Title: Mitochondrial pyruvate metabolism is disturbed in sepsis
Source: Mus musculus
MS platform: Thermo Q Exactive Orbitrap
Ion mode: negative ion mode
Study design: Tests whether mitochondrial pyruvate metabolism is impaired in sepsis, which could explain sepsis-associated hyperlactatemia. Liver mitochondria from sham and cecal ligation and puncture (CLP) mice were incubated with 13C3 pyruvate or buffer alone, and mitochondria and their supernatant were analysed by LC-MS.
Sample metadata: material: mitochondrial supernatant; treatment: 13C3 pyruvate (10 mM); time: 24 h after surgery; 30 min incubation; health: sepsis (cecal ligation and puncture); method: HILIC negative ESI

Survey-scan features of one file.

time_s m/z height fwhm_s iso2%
1782 439.317 1.1e6 40 -
1782 327.178 5.4e5 13 -
1783 205.159 2.4e6 14 -
1783 661.383 4.4e5 10 -
1783 165.041 1.7e6 12 -
1783 269.186 5.7e5 15 -
1784 379.295 9.3e5 16 -
1784 818.587 1.1e6 7 -
1785 192.139 5.6e5 32 -
1785 428.312 3.3e5 15 -
1786 360.227 7.9e5 13 -
1786 99.009 7.0e5 6 -
1787 389.256 1.5e6 12 -
1787 305.211 4.4e5 17 -
1787 408.274 3.3e5 17 -
1787 435.358 1.1e6 18 -
1787 269.211 8.5e5 13 -
1788 453.332 2.0e6 14 -
1788 463.148 4.3e5 97 -
1788 418.306 4.0e5 16 -
1789 213.074 3.8e5 12 -
1790 414.285 9.9e5 18 -
1790 454.336 5.6e5 13 -
1790 422.337 4.9e5 20 -
1790 482.359 4.8e5 15 -
1790 404.279 3.5e5 69 -
1790 269.222 3.4e5 22 -
1790 476.385 3.4e5 17 -
1790 436.361 3.2e5 15 -
1790 320.198 5.7e5 14 -
1790 390.299 3.0e5 14 -
1791 444.343 3.7e5 18 -
1791 498.354 4.2e5 16 -
1792 511.375 3.1e5 26 -
1792 139.076 2.0e6 16 -
1792 330.227 1.2e6 15 -
1792 99.009 6.9e5 6 -
1792 391.253 4.4e5 13 -
1793 401.129 1.6e6 135 -
1793 399.285 1.2e6 19 -
1793 372.274 3.8e5 31 -
1793 376.261 3.8e5 12 -
1794 415.259 6.0e5 14 -
1794 347.268 4.8e5 16 -
1794 426.321 3.7e5 16 -
1794 296.222 2.8e6 14 -
1794 227.212 7.0e5 16 -
1794 213.197 5.1e5 20 -
1794 429.332 4.7e5 18 -
1794 293.186 4.4e5 14 -
1794 213.074 4.0e5 9 -
1794 437.337 3.6e5 21 -
1795 433.306 2.0e6 14 -
1795 297.253 6.8e5 16 -
1795 486.362 4.1e5 14 -
1796 397.306 1.9e6 16 -
1796 818.586 1.4e6 15 -
1797 407.290 6.9e5 25 -
1797 297.225 5.2e5 13 -
1798 461.151 2.9e6 135 -
1798 485.359 1.4e6 14 -
1798 361.247 5.0e5 14 -
1799 337.204 5.1e6 11 -
1799 467.348 1.5e6 24 -
1799 225.185 4.7e5 20 -
1799 294.206 3.2e5 81 -
1799 299.258 1.3e6 16 -
1799 550.458 1.0e6 13 -
1799 278.175 3.1e5 21 -
1800 492.380 4.2e5 15 -
1801 403.295 3.9e5 48 -
1801 475.353 3.7e5 84 -
1802 271.227 2.8e6 15 -
1802 342.263 1.3e6 14 -
1802 407.326 1.0e6 32 -
1802 818.587 1.3e6 12 -
1802 424.305 5.0e5 20 -
1803 402.285 4.6e5 52 -
1804 483.343 1.1e6 50 -
1804 326.268 4.2e5 19 -
1804 380.279 5.7e6 13 -
1804 376.269 2.0e6 16 -
1805 368.279 1.1e6 26 -
1805 505.301 9.7e5 11 -
1805 393.284 5.2e5 262 -
1805 542.453 5.0e5 87 -
1805 320.258 4.1e5 14 -
1805 334.284 4.0e5 20 -
1806 339.198 6.0e6 13 4
1806 531.317 3.8e5 10 -
1806 470.396 3.5e5 16 -
1806 269.186 5.2e5 16 -
1806 212.080 3.5e5 7 -
1807 385.342 5.4e5 27 -
1807 473.338 3.3e5 75 -
1808 99.009 7.3e5 23 -
1808 512.443 5.3e5 19 -
1808 500.370 4.0e5 39 -
1808 395.326 3.7e5 16 -
1809 299.232 3.6e6 13 -
1809 369.274 2.7e6 16 -
1809 213.074 4.2e5 7 -
1809 399.358 3.4e5 34 -
1809 381.230 3.5e6 10 -
1809 429.296 1.2e6 15 -
1809 449.337 3.9e5 22 -
1810 405.310 5.8e5 14 -
1810 653.301 4.5e5 9 -
1810 459.343 3.4e5 16 -
1810 425.345 3.1e5 17 -
1811 351.252 1.2e6 11 -
1811 486.427 3.6e5 18 -
1811 405.286 1.1e6 13 -
1811 406.295 4.2e5 14 -
1811 484.375 3.7e5 33 -
1811 387.293 3.0e5 12 -
1812 212.080 3.4e5 3 -
1813 376.261 1.5e6 12 33
1813 818.587 1.4e6 5 -
1813 424.352 4.0e5 16 -
1814 142.124 4.6e6 14 -
1814 197.154 2.1e6 13 -
1814 393.310 1.8e6 16 -
1814 386.289 1.4e6 14 -
1814 388.284 5.3e5 12 -
1814 341.279 5.0e5 41 -
1814 290.175 3.6e5 13 -
1814 442.291 3.3e5 12 -
1815 425.256 2.0e6 10 -
1815 213.074 4.8e5 6 -
1815 493.328 4.4e5 14 -
1815 319.226 1.4e6 15 -
1816 430.364 2.7e6 16 -
1816 818.586 1.5e6 5 -
1816 394.314 4.6e5 14 -
1816 384.252 4.0e5 12 -
1816 519.380 3.1e5 37 -
1817 345.192 6.4e5 14 -
1818 370.342 7.6e5 16 -
1818 478.328 5.4e5 14 -
1819 114.092 1.7e6 21 -
1819 431.311 1.2e6 18 -
1819 469.283 1.0e6 12 -
1819 212.069 4.8e5 13 -
1819 487.353 6.0e5 23 -
1819 418.306 4.7e5 16 -
1819 382.269 3.2e5 12 -
1820 90.733 3.2e5 5 -
1821 196.170 2.0e6 23 -
1821 251.201 1.4e6 12 -
1821 304.227 8.2e5 18 -
1821 361.185 5.3e5 11 -
1821 213.074 4.2e5 4 -
1821 301.164 4.2e5 9 -
1822 513.310 5.7e5 10 -
1822 426.368 5.7e5 47 -
1823 220.146 3.4e5 12 -
1823 346.248 1.8e6 13 -
1824 239.201 7.4e5 29 -
1824 321.209 5.9e5 11 -
1824 404.304 4.5e5 20 -
1824 311.269 3.5e5 14 -
1825 496.411 1.5e6 19 -
1825 397.306 1.4e6 26 -
1825 403.295 3.1e5 21 -
1825 428.348 4.9e6 14 -
1825 818.587 1.5e6 9 -
1825 406.270 1.3e6 12 -
1825 254.175 3.6e5 28 -
1826 392.290 3.0e6 313 -
1826 368.326 2.8e6 20 -
1826 401.301 1.8e6 58 -
1826 353.315 6.6e5 15 -
1826 86.061 3.5e5 77 -
1827 427.317 6.2e6 16 -
1827 416.300 1.7e6 26 -
1827 818.586 1.6e6 2 -
1827 391.272 1.4e6 29 -
1827 139.076 1.1e6 17 -
1827 272.222 8.5e5 13 -
1827 366.311 4.2e5 14 -
1827 443.311 3.5e5 34 -
1828 227.212 7.6e6 15 -
1828 286.237 6.2e5 15 -
1828 212.070 5.4e5 12 -
1828 471.343 4.1e5 70 -
1828 413.337 1.5e6 16 -
1828 393.268 4.0e5 36 -
1828 512.406 3.3e5 35 -
1829 403.272 9.3e5 15 -
1829 295.237 3.6e5 34 -
1829 556.470 3.6e5 28 -
1829 497.415 5.0e5 20 -
1829 405.269 3.0e5 13 -
1830 248.201 1.0e6 13 -
1830 417.322 6.5e5 21 -
1830 335.269 3.1e5 21 -
1832 413.373 5.9e6 14 3
1832 283.238 4.7e6 16 -
1832 240.233 1.1e6 12 -
1832 437.337 3.0e5 60 -
1833 484.411 3.4e5 44 -
1834 818.587 1.6e6 8 -
1834 501.354 8.8e5 18 -
1834 610.675 3.1e5 9 -
1835 252.358 2.2e6 12 -
1836 314.391 5.0e5 13 -
1836 349.284 3.0e5 20 -
1836 340.283 5.8e5 16 -
1836 209.142 3.3e5 13 -
1837 586.646 5.2e5 12 -
1837 497.359 3.1e5 36 -
1838 353.279 1.6e6 15 -
1839 526.459 2.1e6 20 -
1839 818.587 1.8e6 5 -
1839 468.380 1.4e6 29 -
1839 364.320 4.4e5 14 -
1840 227.201 8.7e6 13 -
1840 424.342 2.0e6 18 11
1840 415.352 6.2e5 31 -
1840 212.080 3.9e5 11 -
1840 507.380 3.6e5 249 -
1840 408.358 8.9e5 16 -
1840 457.327 3.3e5 40 -
1841 325.077 3.2e6 13 -
1841 327.073 4.5e5 12 -
1841 452.337 3.7e5 20 -
1841 172.098 3.4e6 16 -
1841 369.274 1.7e6 14 -
1841 385.098 1.5e6 12 -
1841 486.390 9.4e5 47 -
1842 417.332 2.9e6 27 -
1843 125.097 6.7e5 14 -
1843 454.372 3.3e5 37 -
1844 355.294 7.4e6 28 -
1844 428.393 4.6e6 13 -
1844 418.335 6.7e5 27 -
1844 465.405 4.9e5 14 -
1844 326.076 5.9e5 13 -
1844 213.074 4.9e5 25 -
1845 241.217 1.8e6 14 -
1845 403.316 9.4e5 59 -
1845 499.338 6.4e5 17 -
1845 356.298 1.6e6 29 -
1845 530.369 7.3e5 14 -
1846 483.380 2.9e6 18 -
1846 338.268 7.6e5 14 -
1846 353.267 7.5e5 12 -
1846 423.358 6.9e5 20 -
1846 285.253 3.9e5 69 -
1846 357.310 3.2e5 20 -
1846 818.587 1.8e6 7 -
1847 251.059 4.1e5 12 -
1848 254.248 2.9e6 14 -
1848 299.269 1.5e6 27 -
1848 239.059 5.7e5 13 -
1848 554.454 3.8e5 13 -
1848 489.277 3.0e5 9 -
1848 318.242 4.1e6 13 -
1848 429.396 6.2e5 12 -
1849 445.346 3.2e5 16 -
1849 382.294 3.6e6 14 -
1849 360.293 3.1e5 24 -
1850 322.273 5.7e5 13 -
1850 324.252 5.0e5 16 -
1851 818.587 1.8e6 3 -
1851 519.380 3.7e5 20 -
1851 444.343 1.6e6 17 -
1851 384.177 5.2e5 77 -
1852 473.282 4.9e6 10 5
1852 409.342 1.0e6 32 -
1852 286.237 6.3e5 14 -
1853 818.586 1.6e6 3 -
1853 384.321 9.3e5 18 -
1853 408.330 3.2e5 52 -
1854 283.274 6.1e5 12 -
1854 479.348 3.7e5 38 -
1855 412.269 3.3e5 23 -
1855 359.289 1.2e6 27 -
1855 393.293 3.2e5 41 -
1856 411.358 3.5e5 22 -
1856 471.379 7.4e5 26 -
1857 406.306 1.6e6 324 -
1857 439.353 3.8e5 26 -
1857 407.299 3.3e5 233 -
1857 486.427 4.7e5 33 -
1857 379.331 3.0e5 26 -
1858 225.197 5.7e5 16 -
1859 253.216 4.8e6 14 -
1859 212.070 5.7e5 22 -
1859 332.269 3.6e5 158 -
1859 442.364 7.1e5 12 -
1859 299.258 4.0e5 16 -
1859 382.342 3.6e5 12 -
1860 405.303 7.5e6 325 -
1860 401.337 1.9e6 20 -
1860 448.317 8.3e5 13 -
1860 323.268 4.1e5 25 -
1861 212.070 5.7e5 40 -
1861 147.030 3.6e5 14 -
1861 469.400 4.6e5 14 -
1861 341.315 3.8e5 18 -
1862 317.210 3.7e5 22 -
1862 372.274 3.6e5 21 -
1863 455.348 1.0e6 18 -
1863 388.295 7.0e5 14 -
1863 481.400 5.0e5 28 -
1863 402.340 4.6e5 18 -
1863 397.306 1.3e6 18 -
1864 383.173 4.8e6 123 -
1864 414.285 4.0e5 17 -
1866 312.253 5.6e5 27 -
1866 398.309 3.4e5 18 -
1866 323.152 1.1e6 86 -
1866 385.170 4.7e5 86 -
1867 376.320 8.3e5 15 -
1867 314.268 7.4e5 12 -
1868 528.474 1.0e6 80 -
1869 147.030 3.0e5 19 -
1871 818.587 1.9e6 21 -
1871 254.248 4.5e6 13 -
1871 125.097 6.9e5 16 -
1871 432.383 3.6e5 32 -
1872 759.663 3.6e5 16 -
1874 242.220 7.6e5 13 -
1874 564.475 4.4e5 29 -
1874 212.080 4.1e5 8 -
1874 440.320 3.3e5 16 -
1875 241.217 4.1e6 14 -
1875 557.389 3.8e5 13 -
1876 454.353 6.2e5 14 -
1878 447.343 5.6e5 14 -
1878 399.358 4.1e5 29 -
1879 476.277 4.8e5 58 -
1879 472.375 4.6e5 24 -
1879 556.386 1.0e6 13 -
1879 445.363 4.5e5 30 -
1880 840.573 3.8e6 256 -
1880 864.572 2.3e6 241 -
1880 818.587 2.1e6 16 -
1880 439.317 1.5e6 16 -
1880 556.433 1.2e6 18 -
1880 341.279 8.2e5 13 -
1880 890.587 8.1e5 237 -
1880 436.353 3.5e5 13 -
1880 419.318 3.3e5 176 -
1880 425.337 2.6e6 13 -
1881 269.259 7.5e5 15 -
1881 327.300 7.5e5 17 -
1882 267.243 2.9e6 17 -
1882 339.299 2.5e6 14 -
1882 373.305 4.2e5 20 -
1882 357.310 3.5e5 20 -
1882 387.321 6.6e6 17 3
1883 493.364 1.4e6 13 -
1883 443.348 8.9e5 65 -
1883 338.287 6.3e5 25 -
1883 340.303 5.1e5 14 -
1883 381.310 3.5e5 17 -
1884 467.348 1.2e6 51 -
1885 147.030 3.2e5 7 -
1885 170.118 3.5e6 20 -
1886 411.321 8.1e5 20 -
1886 557.437 3.7e5 19 -
1886 532.388 4.7e5 19 -
1887 337.284 2.8e6 25 -
1887 413.337 6.7e5 25 -
1888 407.326 1.0e6 63 -
1888 463.336 3.0e5 12 -
1889 402.311 7.3e5 13 -
1889 87.009 2.4e6 17 -
1889 408.310 3.6e5 21 -
1889 311.294 3.1e5 29 -
1890 369.274 8.5e5 16 -
1890 462.333 9.5e5 13 -
1890 469.437 7.7e5 13 -
1893 818.587 1.9e6 5 -
1893 386.289 1.9e6 18 -
1894 212.070 5.8e5 62 -
1894 319.274 3.1e5 41 -
1895 326.268 3.2e6 18 -
1895 437.374 3.2e5 12 -
1895 469.364 2.5e6 23 -
1895 433.319 5.4e5 28 -
1895 445.319 3.7e5 13 -
1895 403.316 3.5e5 20 -
1895 388.305 3.2e5 19 -
1895 510.427 3.2e5 27 -
1896 430.364 5.8e5 15 -
1896 267.232 3.7e5 20 -
1897 283.238 1.3e6 14 -
1897 387.293 4.2e5 18 -
1897 465.405 4.2e5 21 -
1897 147.030 3.6e5 11 -
1898 378.336 6.9e6 9 -
1898 578.490 5.4e5 41 -
1898 414.313 7.9e5 16 -
1899 87.009 2.6e6 10 -
1899 424.342 1.7e6 17 -
1900 379.339 1.7e6 16 -
